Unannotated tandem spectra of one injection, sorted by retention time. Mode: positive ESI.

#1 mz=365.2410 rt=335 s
LARGE: 246.1329 263.2347 | MEDIUM: 333.2387 347.1896 | SMALL: 246.9794 263.9392 280.0344 305.1195 307.2341 319.2056 320.3168 321.1917 324.1751 348.2199

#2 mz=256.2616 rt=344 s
LARGE: 196.1299 214.2584 220.2431 238.1706 239.1513 | MEDIUM: 80.9376 108.1282 123.1668 128.1328 141.1581 156.0036 162.9359 165.0157 172.1270 184.0839 185.2318 187.2028 197.1248 200.1286 212.2367 221.2475 222.2801 224.1592 228.1398 234.0323 | SMALL: 97.0802 136.9300 151.1105

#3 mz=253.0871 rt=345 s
LARGE: 138.1310 196.1910 235.1186 | MEDIUM: 178.1693 193.1273 195.1133 211.0563 217.1692 236.1386 | SMALL: 98.0433 110.9879 121.0267 123.1251 133.0368 135.1486 151.0650 155.1193 173.0880 181.0913 181.9558 183.1812 192.2111 194.0935 197.0639 207.1396 209.1633 221.2759 225.1614

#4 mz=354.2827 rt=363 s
LARGE: 103.0169 175.0396 337.1907 | MEDIUM: 309.1869 336.1633 | SMALL: 119.1595 211.1249 267.0133 269.0768 291.1831 294.9413 297.0133 310.0933 318.3466 319.2663

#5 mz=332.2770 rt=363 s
LARGE: 248.1983 290.2451 | MEDIUM: 128.9525 130.9304 223.2747 268.1793

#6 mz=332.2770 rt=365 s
LARGE: 269.2494 287.2195 | MEDIUM: 255.0729 272.1006 286.2456 290.2661 300.1591 314.2024 315.1516 | SMALL: 97.1283 113.1337 169.0344 203.2214 209.0801 227.0583 231.0484 233.2375 235.1999 251.2240 253.9766 267.2995 270.0748 273.0445 277.0701 288.0529 290.9054 296.1464 297.1637

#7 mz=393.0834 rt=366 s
LARGE: 336.9606 | MEDIUM: 338.0084 348.6726 | SMALL: 95.0013 112.9817 123.1384 149.0913 149.9975 150.9449 164.1052 180.1724 218.2348 235.0273 239.1961 262.2056 280.1225 289.2296 302.2526 311.0358 319.2058 330.1818 333.1129 335.1203 357.1779 361.0693 374.4410 376.2377 384.2180

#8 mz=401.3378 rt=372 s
LARGE: 365.2804 383.2987 | MEDIUM: 175.2005 257.2893 271.2552 275.2736 315.7478 338.0649 341.1298 343.0839 356.3635 366.2747 384.2312 | SMALL: 122.0776 149.1554 159.1448 211.1402 221.1328 243.1335 253.8593 259.2725 269.2982 299.2160 313.3135 342.0671 355.2767 358.8728 385.9507

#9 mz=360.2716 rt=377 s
LARGE: 85.0024 144.9461 283.1505 301.1815 | MEDIUM: 163.1216 181.1598 199.1662 284.2194 297.1598 300.1560 315.0316 317.0103 342.1532 343.1489 | SMALL: 103.1218 144.1816 149.1833 157.1094 187.7777 204.1848 219.0111 269.8502 281.1254 295.9931 318.0973 318.8304 325.0971 328.2056

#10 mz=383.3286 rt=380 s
LARGE: 163.1516 247.2292 365.2236 | MEDIUM: 85.0897 103.0767 121.1617 145.1056 147.0596 161.1659 163.9500 177.1364 189.1969 191.1779 277.2079 295.2190 297.0862 298.1858 307.1985 307.9666 323.0852 325.2825 327.1235 339.9172 347.2129 348.2259 355.3492 366.2015 367.1452

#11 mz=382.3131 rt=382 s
LARGE: 102.9956 175.0198 284.3008 323.2340 337.1261 364.1619 365.2005 | MEDIUM: 137.9756 161.1180 189.1632 257.2653 267.3340 277.3162 280.0182 283.1550 301.1790 319.1965 322.2603 325.1784 338.3190 346.9883 350.3148 355.8743 | SMALL: 83.1083 190.2168 275.2892 291.2589 339.2368

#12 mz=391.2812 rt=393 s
LARGE: 113.0670 148.9060 279.0365 | MEDIUM: 166.9520 261.0171 279.7382 331.1532 373.1193 | SMALL: 193.0368 204.0911 234.8845 237.1808 267.1589 274.0384 303.3302 333.3901 346.2055 347.0416 349.1205 355.1657 355.8989 374.2256 375.1002

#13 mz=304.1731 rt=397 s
LARGE: 287.1044 | MEDIUM: 113.0934 244.0067 259.0447 286.1897 | SMALL: 110.0777 117.9935 145.0030 151.0887 175.1144 189.1731 193.0510 204.1743 217.1060 229.1066 229.9723 232.1795 235.1688 241.3003 242.8986 245.2128 246.2982 260.9621 262.7701 268.2916 269.2572 272.2815 287.9052

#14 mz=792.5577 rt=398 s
LARGE: 607.5536 | MEDIUM: 605.6350 606.6347 651.6454 | SMALL: 221.9865 508.2530 722.1416 724.2844 730.5850 733.1915 735.2510 736.0570 748.5542 753.8833 757.3466 770.7267 774.6572

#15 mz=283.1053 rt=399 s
LARGE: 241.1152 247.2029 265.1638 | MEDIUM: 170.0559 223.0921 224.9767 229.1221 237.2677 239.1908 266.2696 | SMALL: 125.0737 133.1166 137.1337 149.1465 151.0685 155.0903 169.1271 177.0146 181.2115 185.0581 199.1291 207.0595 209.0828 211.1350 213.0620 227.2348 238.2663 251.2320

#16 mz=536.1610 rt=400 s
LARGE: 149.0437 281.0490 299.0594 415.0338 | MEDIUM: 167.0542 184.0717 221.0825 223.0617 239.0928 341.0155 344.9739 359.0254 | SMALL: 225.0410 283.0287 297.0802 326.9626 355.0667 503.1025

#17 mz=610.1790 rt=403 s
LARGE: 285.0075 355.0672 | MEDIUM: 149.0436 221.0824 239.0929 281.0490 299.0591 400.9814 415.0338 418.9902 | SMALL: 167.0539 184.0704 225.0405 268.9785 344.9751 359.0295 366.9820 373.0754 489.0486

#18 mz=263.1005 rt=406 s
LARGE: 245.2443 | MEDIUM: 163.0390 165.1333 167.0734 179.1385 189.2196 193.1185 199.2065 203.1089 217.1161 220.1242 222.1556 231.0720 235.2589 | SMALL: 95.0649 105.0761 108.1326 131.0318 145.0533 151.0855 164.1898 175.1570 187.1573 201.1156 218.0286 219.0110 228.0613 246.0885

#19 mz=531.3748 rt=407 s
LARGE: 455.2361 473.3150 486.9205 487.8229 513.2647 514.1537 | MEDIUM: 193.1164 241.1249 328.1297 338.2647 366.7274 368.1795 374.2384 385.0787 400.1139 402.4433 417.4369 445.2252 446.0637 450.3305 467.3259 468.9532 471.0124 472.2689 479.8816 500.4752 504.9820 523.1334

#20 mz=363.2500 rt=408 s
LARGE: 99.0986 247.0743 345.1823 | MEDIUM: 148.9054 246.2876 261.1082 264.1906 265.1426 303.1888 305.9772 317.1750 319.0980 334.9988 346.0981 | SMALL: 121.0236 123.0599 150.0894 186.9828 189.0991 194.8656 223.0857 259.1541 280.9506 304.9682 321.0131 323.0431 327.1963 328.0921

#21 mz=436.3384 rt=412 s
LARGE: 391.2846 | MEDIUM: 375.8967 376.9520 400.0965 418.1736 419.0804 | SMALL: 100.1348 124.1136 129.0880 187.0109 193.0657 306.0418 307.7213 322.0503 322.9806 324.9176 325.7709 326.8164 343.2005 355.3629 371.1055 373.2293 378.0426 392.1727 393.2870 394.1684 401.3904 422.2325

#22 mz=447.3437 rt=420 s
LARGE: 141.0404 289.0886 307.1327 429.1387 431.0779 | MEDIUM: 148.9583 356.4093 384.2921 387.1477 389.0068 401.3080 402.7625 404.1413 411.1367 428.4118 430.1227 431.9338 | SMALL: 239.2026 273.1804 287.1201 325.0413 328.0482 343.0128 361.9341 370.9450 383.2379 406.7670 416.9112

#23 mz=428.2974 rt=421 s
LARGE: 123.0790 269.1959 270.1666 318.9223 333.1359 340.9330 365.1872 396.1615 410.1322 | MEDIUM: 109.0786 111.1057 129.0323 135.0456 153.0539 163.1991 185.0560 208.9661 287.1032 288.1850 341.8749 359.0016 366.0927 367.9446 383.1794 384.2540 385.0433 392.1320 411.2563

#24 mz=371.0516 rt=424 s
LARGE: 128.8692 241.1165 259.1408 328.9945 353.1785 354.9786 | MEDIUM: 111.0252 147.0807 194.9956 311.1040 311.9929 313.1446 326.2010 326.8739 | SMALL: 161.0109 173.0107 223.1175 237.0347 266.0430 269.1662 281.0806 286.9084 289.1033 294.9882 297.2034 301.2314 325.2587 345.1425

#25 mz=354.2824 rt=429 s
LARGE: 103.0331 175.0134 337.1623 | MEDIUM: 336.2039 | SMALL: 87.0464 100.9727 181.1695 266.9919 285.1633 291.2056 294.1494 295.1245 296.0278 309.2560 312.2549 318.2037 319.3415 335.1401

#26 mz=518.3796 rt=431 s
LARGE: 184.0741 474.9911 500.3383 501.2823 509.8603 | MEDIUM: 157.0385 169.0935 203.1862 214.1661 255.1606 285.2629 307.1325 325.2180 408.2495 413.3231 419.4273 436.3794 454.2505 455.0860 457.3014 458.4431 459.2693 460.2963 474.2862 477.0690 483.5869 490.2385 492.0270

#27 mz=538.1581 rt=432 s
LARGE: 149.0437 167.0543 281.0491 283.0461 299.0592 300.0599 301.0568 346.9717 417.0302 | MEDIUM: 150.0434 151.0400 169.0510 184.0706 221.0832 223.0628 225.0430 239.0942 282.0500 344.9737 345.9750 361.0243 | SMALL: 93.9273 123.0726 219.8759 268.7629 271.9852 315.7447 328.9624

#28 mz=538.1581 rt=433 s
LARGE: 505.0469 521.0318 | MEDIUM: 281.0677 283.0401 | SMALL: 282.1302 408.2882 440.4293 451.2348 476.8526 478.6635 480.3380 493.2386 495.0067 507.9551 509.3234 519.7612 521.9146

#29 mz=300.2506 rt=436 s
LARGE: 240.9856 258.9955 | MEDIUM: 98.9740 208.9037 276.9679 277.0060

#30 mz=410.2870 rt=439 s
LARGE: 189.1349 347.2203 350.2769 351.3208 365.1918 369.0744 392.2014 393.3178 | MEDIUM: 135.1608 147.1227 207.1614 222.1359 253.1629 261.2172 263.2689 280.1801 295.1324 309.3729 324.0944 329.1346 343.1369 348.0652 349.1830 352.3437 366.1102 366.9738 373.2483 382.8540

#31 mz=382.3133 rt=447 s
LARGE: 103.0607 175.0724 337.0200 364.2704 365.2926 | MEDIUM: 159.1888 165.1770 194.1412 209.1238 239.1148 249.8999 259.1842 284.2401 305.0782 309.2587 322.2159 325.1629 337.8586 338.9558 341.1389 346.3281 347.2542 355.8363 | SMALL: 203.0572 243.1839 277.3453 290.1425 319.1247

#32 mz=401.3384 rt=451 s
LARGE: 365.2767 383.2752 | MEDIUM: 233.2910 247.1982 255.1758 355.3858 357.2812 384.3459 | SMALL: 159.0223 161.2121 175.1178 187.1030 201.1024 202.9638 212.1814 215.1118 219.2291 256.1757 257.2655 261.3029 275.2292 312.6849 323.3723 337.4188 340.9172 342.0900 343.2609 373.3959

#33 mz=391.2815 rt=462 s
LARGE: 113.1319 148.9390 279.0716 | MEDIUM: 166.9568 261.0459 346.1584 373.1892 374.1996 | SMALL: 193.0301 252.9919 256.2045 259.3132 265.2684 275.1590 279.7541 319.0053 321.0018 328.2566 331.1290 332.0814 333.0244 346.9490 348.0694 349.2632 355.1791 356.8891 365.0082 374.8842

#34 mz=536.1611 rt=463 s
LARGE: 149.0437 281.0491 299.0595 415.0339 | MEDIUM: 167.0542 221.0828 223.0621 239.0931 341.0157 344.9739 359.0256 | SMALL: 184.0717 225.0416 283.0274 297.0818 326.9644 355.0655 503.1019

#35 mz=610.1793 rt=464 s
LARGE: 285.0076 355.0673 | MEDIUM: 149.0437 167.0540 221.0826 239.0929 281.0490 299.0594 344.9745 400.9817 415.0332 418.9916 | SMALL: 225.0420 266.9959 268.9769 339.0350 359.0218 373.0768 489.0502

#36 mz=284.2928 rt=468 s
LARGE: 224.0811 225.0885 239.1953 242.0975 243.0595 256.3004 266.1080 267.1967 | MEDIUM: 148.1941 166.1421 171.1802 177.9900 185.1480 193.0465 200.1782 203.0672 211.1790 226.1350 227.0781 240.2549 241.0363 248.2446 249.2473 252.1213 257.2550 | SMALL: 112.9691 138.0061 253.9398

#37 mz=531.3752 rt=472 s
LARGE: 442.1191 471.3888 472.1645 473.2396 487.1733 487.9152 513.1599 514.2181 | MEDIUM: 193.0085 194.9154 253.0228 254.1817 316.2488 339.1805 342.0624 346.1895 347.1416 367.6779 376.2352 388.8986 428.1668 436.9563 441.2482 455.1410 456.0464 456.9725 468.5690 496.2533

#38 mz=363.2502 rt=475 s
LARGE: 247.0635 303.1494 318.1236 345.1924 | MEDIUM: 149.0145 265.1483 303.9815 305.0524 346.2052 363.2497 | SMALL: 169.1402 176.9568 193.0925 217.1959 233.0365 241.2051 246.0499 261.0685 277.8784 281.1951 287.9267 291.2577 301.0495 306.3675 320.0498 322.1499 334.1734 347.0837

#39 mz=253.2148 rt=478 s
LARGE: 196.0930 235.1273 | MEDIUM: 138.1400 178.2044 182.9080 193.1664 197.0661 207.1606 210.9765 217.1662 236.2101 | SMALL: 121.0536 135.0982 139.0495 141.0889 154.0079 156.1362 157.0805 165.1435 169.0675 171.1327 175.1314 181.2230 194.1382 195.1295 210.1592 211.9606 221.1624

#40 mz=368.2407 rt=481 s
LARGE: 128.9525 158.1878 160.1834 211.9474 255.2037 260.9117 290.1168 349.3189 350.3239 | MEDIUM: 97.1011 101.9564 129.1337 235.0613 239.7890 278.8243 293.1121

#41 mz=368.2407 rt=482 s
LARGE: 309.2452 323.2231 327.1330 350.2776 351.2086 | MEDIUM: 174.1720 208.1389 240.1681 256.2020 264.9927 269.3353 281.1888 284.3008 287.0292 291.1852 297.1171 305.2149 307.0096 308.3758 319.0404 322.2808 323.9717 325.0105 326.2965 332.2422 333.2454 349.2088 351.8539

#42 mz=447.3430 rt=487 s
LARGE: 346.1654 389.2197 391.1046 | MEDIUM: 344.1856 374.1972 | SMALL: 149.0226 259.0113 329.1646 335.0426 345.1578 347.1720 360.1821 361.1892 373.1909 388.2079 429.1157

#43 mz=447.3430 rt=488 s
LARGE: 389.1900 | MEDIUM: 141.0378 289.0279 391.0414 429.2719 431.0925 | SMALL: 99.0855 149.0280 307.1718 346.1590 387.0903 388.2638 390.2878 392.2075 402.2232 402.8733 403.9254 425.7367 430.2171

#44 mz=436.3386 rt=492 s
LARGE: 391.1341 | MEDIUM: 391.8364 392.9635 418.1747 419.0652 | SMALL: 100.0230 115.0935 221.0146 255.0225 310.1102 321.7674 323.0562 323.8679 324.9819 337.0007 346.9714 352.4191 354.4345 355.1904 361.1935 363.3621 373.2661 375.6521 376.4198 378.0865 388.3266 394.8866 401.1331

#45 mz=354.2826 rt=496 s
LARGE: 103.0439 175.0387 337.2577 | MEDIUM: 336.3292 | SMALL: 163.1986 175.8302 211.0518 255.0740 266.9985 291.0921 295.0388 309.3298 311.1700 312.8175 319.3128 338.2264

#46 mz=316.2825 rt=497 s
LARGE: 254.2058 271.2389 272.2858 299.1475 | MEDIUM: 189.0806 215.1258 221.0292 253.2624 256.2497 257.2075 258.0825 259.0841 260.2042 261.2154 275.2039 281.1301 300.1101 301.0139 | SMALL: 188.1185 211.1508 220.0626 229.2525 243.1743 251.2146 255.0658 268.0729 269.9986 290.1573

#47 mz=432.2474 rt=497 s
LARGE: 98.9836 331.1279 387.1902 | MEDIUM: 208.9515 210.9480 | SMALL: 175.0140 231.0759 275.0649 320.9167 322.9161

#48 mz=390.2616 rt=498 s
LARGE: 390.2597 | MEDIUM: 93.0690 105.0689 109.1008 117.0694 119.0851 128.9532 131.0849 135.1163 144.1006 145.0993 147.1150 161.1315 183.0632 187.1462 201.1612 256.9626 331.1863 334.1371 335.0378 343.0002 | SMALL: 99.9256 174.8568 238.1187 322.9851 323.0875 363.6800

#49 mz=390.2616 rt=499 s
LARGE: 330.1414 331.2066 345.1784 346.9787 372.1996 373.2646 | MEDIUM: 117.0245 130.9072 146.1732 157.0025 163.9678 168.9709 177.1269 187.1402 196.1447 201.1383 211.0826 229.1711 232.0699 265.2419 327.2922 331.9321 333.3713 334.1119 344.3241 345.8708 348.7673 374.1008

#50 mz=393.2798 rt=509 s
LARGE: 333.0120 375.1186 | MEDIUM: 133.0285 149.1786 151.0296 154.9589 157.0390 171.1405 190.1698 214.2043 232.2167 248.1830 253.2096 275.0958 279.2599 280.0654 281.1475 330.1439 334.2195 335.2014 337.1261 347.3397 349.1002 351.0609 363.1247 366.9308 376.2131 379.9209

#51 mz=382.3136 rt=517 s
LARGE: 103.0539 175.0285 284.3529 337.1802 364.2142 365.2324 | MEDIUM: 203.2153 323.0598 324.0746 327.2330 337.8221 338.9865 347.1781 350.3087 354.1670 356.9225 366.9162 | SMALL: 93.1015 143.0826 163.1500 165.1971 240.9507 256.1472 280.1298 289.1990 305.1100 320.1183 361.9055

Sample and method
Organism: Mus musculus
Material: lung
Strain: C57BL/6J
Method: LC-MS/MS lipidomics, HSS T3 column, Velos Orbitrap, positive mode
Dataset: Lipidomics reveals dramatic lipid compositional changes in the maturing postnatal lung
Repository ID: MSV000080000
